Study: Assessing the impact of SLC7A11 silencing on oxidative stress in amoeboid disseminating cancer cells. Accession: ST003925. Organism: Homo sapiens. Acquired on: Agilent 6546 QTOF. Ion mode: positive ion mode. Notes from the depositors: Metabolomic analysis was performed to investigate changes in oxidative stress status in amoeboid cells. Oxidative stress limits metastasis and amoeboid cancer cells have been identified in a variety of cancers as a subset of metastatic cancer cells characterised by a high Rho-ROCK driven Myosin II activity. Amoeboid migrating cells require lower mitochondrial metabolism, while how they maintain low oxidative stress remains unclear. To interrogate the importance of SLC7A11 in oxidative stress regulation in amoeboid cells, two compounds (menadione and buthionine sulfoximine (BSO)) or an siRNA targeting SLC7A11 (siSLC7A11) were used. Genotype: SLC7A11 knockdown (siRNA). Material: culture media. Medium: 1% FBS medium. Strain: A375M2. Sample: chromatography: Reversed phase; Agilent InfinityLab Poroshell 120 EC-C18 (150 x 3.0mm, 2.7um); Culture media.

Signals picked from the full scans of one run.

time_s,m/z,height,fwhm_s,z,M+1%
671,102.924,8.4e3,16,-,-
671,149.986,6.3e3,6,-,-
671,434.031,5.7e3,11,-,-
672,393.006,2.3e4,12,1,24
672,399.022,1.3e4,11,-,-
672,357.057,1.2e4,18,-,-
672,904.791,9.2e3,7,-,-
672,374.032,8.6e3,12,-,-
672,116.940,7.3e3,13,-,-
672,968.986,6.1e3,5,-,-
673,318.138,3.7e4,5,-,-
673,377.040,1.6e4,14,1,30
673,969.415,1.1e4,7,-,-
673,969.276,1.1e4,6,-,-
673,304.208,1.1e4,5,-,-
673,969.348,9.4e3,6,-,-
673,197.508,6.4e3,12,-,-
673,903.057,5.9e3,4,-,-
674,901.861,1.5e4,4,-,-
674,965.988,1.1e4,5,-,-
674,901.726,1.0e4,4,-,-
674,965.920,9.9e3,5,-,-
674,965.850,9.3e3,4,2,61
674,904.730,9.1e3,6,-,-
674,966.197,8.7e3,6,-,-
674,901.793,8.6e3,5,-,-
674,966.129,8.4e3,5,-,-
674,966.212,8.3e3,4,-,-
674,1040.299,8.2e3,4,-,-
674,904.594,8.1e3,5,-,-
674,969.202,8.0e3,4,-,-
674,967.704,7.8e3,5,-,-
674,903.257,7.6e3,5,-,-
674,1040.375,7.5e3,5,-,-
674,901.590,7.2e3,4,3,92
674,1043.755,6.8e3,6,-,-
674,970.990,6.6e3,5,-,-
674,1040.061,6.6e3,6,-,-
674,967.848,5.9e3,5,-,-
674,1043.829,5.7e3,5,-,-
674,967.637,5.6e3,4,-,-
675,120.079,9.8e3,7,-,-
675,1040.448,8.6e3,5,-,-
675,903.128,7.6e3,4,-,-
675,969.492,7.4e3,6,-,-
675,969.132,6.9e3,4,-,-
675,904.857,6.8e3,7,-,-
675,1040.139,5.5e3,4,-,-
676,374.109,2.2e4,5,-,-
676,199.081,1.6e4,4,-,-
676,567.020,1.4e4,4,-,-
676,352.127,1.2e4,5,-,-
676,1040.529,6.0e3,4,-,-
676,1042.068,5.6e3,7,-,-
677,231.146,3.4e4,5,-,-
677,661.226,3.3e4,4,-,-
677,257.087,2.6e4,5,-,-
677,104.051,2.5e4,5,-,-
677,220.040,2.5e4,5,-,-
677,235.105,2.5e4,5,-,-
677,146.061,2.4e4,5,-,-
677,292.096,2.2e4,5,-,-
677,159.089,2.2e4,5,-,-
677,112.020,2.1e4,5,-,-
677,194.079,2.1e4,5,-,-
677,307.107,1.9e4,4,-,-
677,194.061,1.9e4,5,-,-
677,111.090,1.8e4,5,-,-
677,202.029,1.7e4,4,-,-
677,203.079,1.6e4,5,-,-
677,235.072,1.6e4,4,-,-
677,178.083,1.5e4,4,-,-
677,291.112,1.5e4,5,-,-
677,176.068,1.4e4,5,-,-
677,139.085,1.4e4,4,-,-
677,176.092,1.3e4,5,-,-
677,130.064,1.3e4,5,-,-
677,145.076,1.3e4,10,-,-
677,102.036,1.2e4,5,-,-
677,218.045,1.2e4,4,-,-
677,192.045,1.2e4,4,-,-
677,103.053,1.1e4,4,-,-
677,229.130,1.0e4,4,-,-
677,397.076,9.9e3,4,-,-
677,137.040,9.7e3,4,-,-
677,230.138,8.6e3,4,-,-
678,978.204,2.2e4,4,-,-
678,1053.527,1.5e4,6,-,-
678,1053.460,1.5e4,4,-,-
678,978.131,1.4e4,4,-,-
678,978.063,1.3e4,4,-,-
678,1053.608,1.3e4,4,-,-
678,1053.687,1.1e4,5,-,-
678,1053.222,1.1e4,4,-,-
678,1141.159,1.0e4,6,-,-
678,132.079,6.8e3,4,-,-
678,1140.901,6.4e3,5,-,-
679,978.281,2.2e4,3,-,-
679,978.350,1.9e4,5,-,-
679,913.194,1.9e4,4,-,-
679,913.127,1.7e4,5,-,-
679,1053.298,1.5e4,5,-,-
679,856.120,9.8e3,4,-,-
679,1369.273,6.6e3,6,-,-
679,1368.890,6.5e3,4,-,-
679,1369.077,6.4e3,8,-,-
679,1141.571,6.2e3,5,-,-
679,1369.179,5.9e3,4,-,-
680,188.068,1.3e4,6,-,-
681,330.140,8.4e3,4,-,-
694,188.068,3.5e4,6,-,-
694,291.130,3.5e4,6,-,-
694,284.136,2.9e4,6,-,-
694,330.140,1.5e4,6,-,-
694,103.053,1.3e4,5,-,-
694,130.063,1.2e4,6,-,-
694,158.082,1.2e4,5,-,-
694,146.058,1.1e4,5,-,-
694,132.079,1.1e4,5,-,-
694,352.122,1.1e4,4,-,-
694,126.053,6.3e3,4,-,-
695,118.064,3.8e4,6,-,-
701,828.711,1.4e4,4,-,-
701,745.843,1.0e4,6,-,-
701,877.169,9.9e3,4,-,-
701,784.888,9.1e3,6,-,-
702,785.045,1.3e4,6,-,-
702,828.490,1.3e4,4,-,-
702,828.548,1.2e4,5,-,-
702,784.939,1.1e4,6,-,-
702,877.222,1.0e4,7,-,-
702,828.600,9.7e3,6,-,-
702,745.895,9.5e3,4,-,-
702,745.795,9.5e3,5,-,-
702,877.398,9.4e3,5,-,-
702,745.941,8.8e3,5,-,-
702,932.115,7.8e3,4,-,-
703,784.993,1.2e4,7,-,-
703,877.286,8.9e3,5,-,-
704,243.083,1.6e4,4,-,-
707,1528.934,6.2e3,8,-,-
710,1526.138,6.3e3,13,-,-
714,273.087,1.3e4,5,-,-
716,214.914,7.6e3,42,-,-
716,1566.033,6.0e3,10,-,-
717,158.958,5.9e3,12,-,-
719,196.904,7.8e3,43,-,-
723,103.052,2.6e4,6,-,-
723,130.063,2.2e4,6,-,-
723,126.053,2.1e4,6,-,-
723,104.048,1.8e4,6,-,-
723,146.094,1.7e4,6,-,-
723,117.055,1.3e4,4,-,-
723,335.093,1.2e4,6,-,-
723,172.072,8.9e3,5,-,-
723,107.047,8.7e3,4,-,-
724,129.068,9.6e3,4,-,-
731,331.203,6.3e3,7,-,-
733,118.918,6.0e3,13,-,-
734,1406.477,6.6e3,7,-,-
746,274.087,7.8e3,18,-,-
748,657.223,1.4e4,22,1,38
750,307.094,1.7e4,8,-,-
750,640.186,6.0e3,5,-,-
750,404.120,5.8e3,6,-,-
751,663.170,3.1e4,8,1,36
751,482.155,2.6e4,7,1,25
751,201.066,8.8e3,6,-,-
768,279.129,1.1e4,5,-,-
770,307.094,2.5e4,6,-,-
771,404.119,6.5e3,4,-,-
772,1074.279,1.0e4,6,-,-
772,1074.534,7.6e3,6,2,71
773,1222.746,3.2e4,7,-,-
773,950.804,2.2e4,6,-,-
773,1225.455,1.9e4,6,-,-
773,1221.743,1.7e4,7,-,-
773,1426.535,1.4e4,9,-,-
773,950.594,1.4e4,5,3,181
773,1429.533,1.3e4,9,-,-
773,1074.399,1.3e4,4,-,-
773,1429.206,1.1e4,8,2,105
773,1227.599,1.1e4,6,1,65
773,856.027,1.1e4,4,-,-
773,1072.400,1.0e4,7,-,-
773,1225.892,9.4e3,4,-,-
773,1247.451,9.1e3,5,-,-
773,855.926,8.9e3,5,-,-
773,1430.209,8.9e3,5,-,-
773,1455.207,8.9e3,7,-,-
773,1429.035,8.5e3,6,3,170
773,1247.176,7.8e3,5,-,-
773,1247.743,7.8e3,4,-,-
773,1432.535,7.4e3,6,2,86
773,1432.011,7.0e3,7,1,90
773,1252.884,6.7e3,7,-,-
773,1429.733,6.7e3,6,-,-
773,856.132,6.5e3,4,-,-
773,955.238,6.5e3,4,-,-
773,1431.859,6.3e3,5,2,119
773,1072.788,5.9e3,4,-,-
773,1432.212,5.9e3,10,2,122
774,1221.891,3.1e4,6,1,64
774,1070.034,2.8e4,6,-,-
774,1069.280,2.8e4,7,2,153
774,1425.368,1.9e4,7,3,171
774,1225.316,1.8e4,6,-,-
774,1070.166,1.8e4,7,-,-
774,950.695,1.7e4,6,3,145
774,950.582,1.6e4,5,3,153
774,950.818,1.6e4,6,3,107
774,1069.154,1.6e4,6,-,-
774,1225.600,1.6e4,5,-,-
774,1225.738,1.6e4,5,-,-
774,1425.738,1.6e4,7,3,147
774,1225.476,1.4e4,6,-,-
774,1225.170,1.3e4,8,-,-
774,1072.416,1.3e4,8,-,-
774,1225.749,1.2e4,7,-,-
774,1228.027,1.2e4,6,-,-
774,1227.887,1.1e4,7,-,-
774,1222.222,1.1e4,6,-,-
774,1227.739,1.1e4,8,1,60
774,1429.387,1.1e4,10,1,57
774,1221.768,1.1e4,10,-,-
774,953.360,1.0e4,6,-,-
774,1425.200,1.0e4,5,3,268
774,1430.036,1.0e4,7,-,-
774,1072.526,1.0e4,7,-,-
774,1225.024,9.8e3,6,1,83
774,1072.286,9.5e3,7,-,-
774,1225.337,9.4e3,5,-,-
774,1225.041,9.4e3,4,-,-
774,1072.150,9.4e3,5,2,99
774,1074.144,8.8e3,5,-,-
774,1426.087,8.8e3,8,-,-
774,1432.682,8.5e3,7,2,91
774,1426.250,8.5e3,5,-,-
774,953.475,8.5e3,5,-,-
774,1228.305,8.5e3,6,-,-
774,1222.249,8.4e3,11,-,-
774,1247.317,8.2e3,6,-,-
774,1072.665,7.7e3,5,-,-
774,1455.367,7.5e3,5,-,-
774,1247.293,7.2e3,5,-,-
774,1247.726,6.9e3,4,-,-
774,1425.791,6.7e3,4,-,-
774,1455.036,6.5e3,7,-,-
775,1222.754,2.6e4,7,-,-
775,1070.153,1.8e4,7,-,-
775,1426.690,1.0e4,10,-,-
775,1426.512,1.0e4,6,-,-
775,209.113,9.3e3,4,-,-
775,1425.214,7.7e3,5,3,358
775,1431.690,6.6e3,4,3,192
775,1072.769,6.5e3,5,-,-
775,953.583,6.5e3,4,-,-
775,1228.468,6.2e3,5,-,-
775,1432.849,6.1e3,7,-,-
775,1454.850,6.1e3,4,3,132
775,1425.935,6.0e3,9,-,-
775,1431.873,5.6e3,6,2,135
776,291.115,2.4e4,6,-,-
778,201.065,3.1e4,10,-,-
778,1183.300,3.1e4,7,1,64
778,184.039,6.0e3,6,-,-
778,212.034,5.5e3,5,-,-
779,230.044,3.2e4,11,-,-
779,619.116,2.9e4,10,1,30
779,1161.320,1.7e4,9,1,55
779,304.090,1.7e4,9,-,-
779,176.067,1.2e4,11,-,-
779,220.038,1.1e4,9,-,-
779,1240.047,7.2e3,9,-,-
779,625.124,7.0e3,12,-,-
779,203.078,6.4e3,4,-,-
779,202.049,6.4e3,8,-,-
779,126.052,6.0e3,7,-,-
780,114.035,2.9e4,11,-,-
780,158.024,1.2e4,11,-,-
780,217.060,1.2e4,12,-,-
780,257.055,9.1e3,8,-,-
780,795.070,8.6e3,11,-,-
780,444.112,6.3e3,7,-,-
780,1205.281,5.8e3,6,-,-
781,1162.318,1.2e4,7,1,58
782,277.136,1.7e4,6,-,-
783,425.130,9.4e3,6,-,-
787,371.234,2.5e4,6,-,-
793,389.243,9.8e3,15,-,-
799,158.958,9.6e3,28,-,-
805,346.253,2.7e4,6,-,-
805,367.126,8.6e3,4,-,-
806,290.112,1.2e4,5,-,-
807,269.131,7.0e3,7,-,-
809,190.083,1.1e4,5,-,-
811,371.234,1.2e4,6,-,-
814,373.054,3.4e4,6,-,-
814,379.063,2.7e4,7,1,19
814,307.106,2.3e4,7,-,-
814,713.155,2.0e4,5,1,48
814,354.073,1.8e4,6,2,36
814,1041.231,1.4e4,5,-,-
814,239.075,1.4e4,6,-,-
814,186.019,1.3e4,8,-,-
814,142.029,1.3e4,7,-,-
814,549.007,1.2e4,7,-,-
814,253.127,1.1e4,6,-,-
814,883.101,9.9e3,5,-,-
814,441.602,9.2e3,4,-,-
814,266.543,8.8e3,4,-,-
814,753.143,8.1e3,5,-,-
814,214.014,6.6e3,5,-,-
815,419.051,1.6e4,9,-,-
815,735.138,1.4e4,5,1,41
815,707.138,9.2e3,4,-,-
815,389.107,9.0e3,4,-,-
815,181.070,8.4e3,5,-,-
815,345.052,7.7e3,5,-,-
815,138.019,5.8e3,4,-,-
818,320.155,1.6e4,6,-,-
820,398.126,2.9e4,6,-,-
823,333.245,1.6e4,6,-,-
829,266.168,2.1e4,6,-,-
830,198.182,7.7e3,5,-,-
834,471.212,3.0e4,12,1,24
834,488.290,7.9e3,4,-,-
836,471.176,3.4e4,6,1,19
844,116.939,6.5e3,104,-,-
850,447.285,8.7e3,16,-,-
852,353.111,8.8e3,12,-,-
853,289.136,7.0e3,8,-,-
853,160.040,5.9e3,8,-,-
854,335.100,6.4e3,17,-,-
855,709.186,1.5e4,12,1,40
858,424.105,3.2e4,6,1,23
858,536.274,1.7e4,6,1,36
858,514.293,9.0e3,4,-,-
861,242.280,2.4e4,6,-,-
861,589.445,1.4e4,10,1,33
863,611.426,2.0e4,12,1,40
868,608.226,2.5e4,6,1,40
868,626.235,1.5e4,6,-,-
868,664.192,1.2e4,6,-,-
868,332.595,1.0e4,5,-,-
868,710.188,6.5e3,5,-,-
869,619.295,3.1e4,6,1,34
869,248.139,2.8e4,6,-,-
869,183.115,2.0e4,6,-,-
869,337.115,1.3e4,6,-,-
869,132.093,1.1e4,7,-,-
869,320.136,1.1e4,7,-,-
869,323.588,6.8e3,5,-,-
869,946.370,6.8e3,4,-,-
869,299.160,5.9e3,7,-,-
870,257.150,1.8e4,7,-,-
872,316.110,8.5e3,6,-,-
873,337.193,5.8e3,5,-,-
873,299.106,5.6e3,4,-,-
875,523.172,3.0e4,6,1,28
875,539.146,6.5e3,4,-,-
878,496.333,5.9e3,42,-,-
880,196.904,1.6e4,154,-,-
880,212.115,9.3e3,5,-,-
881,627.642,7.7e3,171,-,-
881,345.082,6.8e3,13,-,-
882,320.253,3.4e4,5,1,22
882,147.078,1.3e4,5,-,-
883,102.924,5.5e3,98,-,-
884,336.248,1.4e4,6,-,-
884,477.157,6.1e3,9,-,-
884,191.104,5.9e3,4,-,-
885,518.313,6.8e3,54,-,-
887,627.646,6.8e3,9,-,-
888,557.211,8.9e3,6,-,-
888,689.204,5.8e3,35,-,-
888,436.136,5.4e3,39,-,-
890,118.919,1.3e4,112,-,-
890,539.395,6.9e3,25,-,-
891,274.270,2.6e4,6,-,-
891,453.204,1.4e4,7,-,-
892,213.143,1.8e4,6,-,-
892,313.353,9.9e3,9,-,-
892,709.186,6.8e3,28,-,-
893,338.337,3.2e4,7,1,26
893,377.345,1.7e4,7,1,29
894,240.228,7.2e3,5,-,-
894,301.281,5.9e3,5,-,-
896,318.295,1.4e4,6,-,-
896,340.277,9.5e3,5,-,-
897,539.146,1.8e4,6,1,31
897,565.180,6.2e3,6,-,-
899,453.182,7.0e3,8,-,-
900,214.915,2.4e4,166,-,-
900,362.321,5.5e3,5,-,-
901,384.303,5.9e3,5,-,-
903,649.623,6.0e3,59,-,-
904,335.100,6.5e3,20,-,-
905,249.218,2.1e4,15,1,28
905,506.331,5.5e3,14,-,-
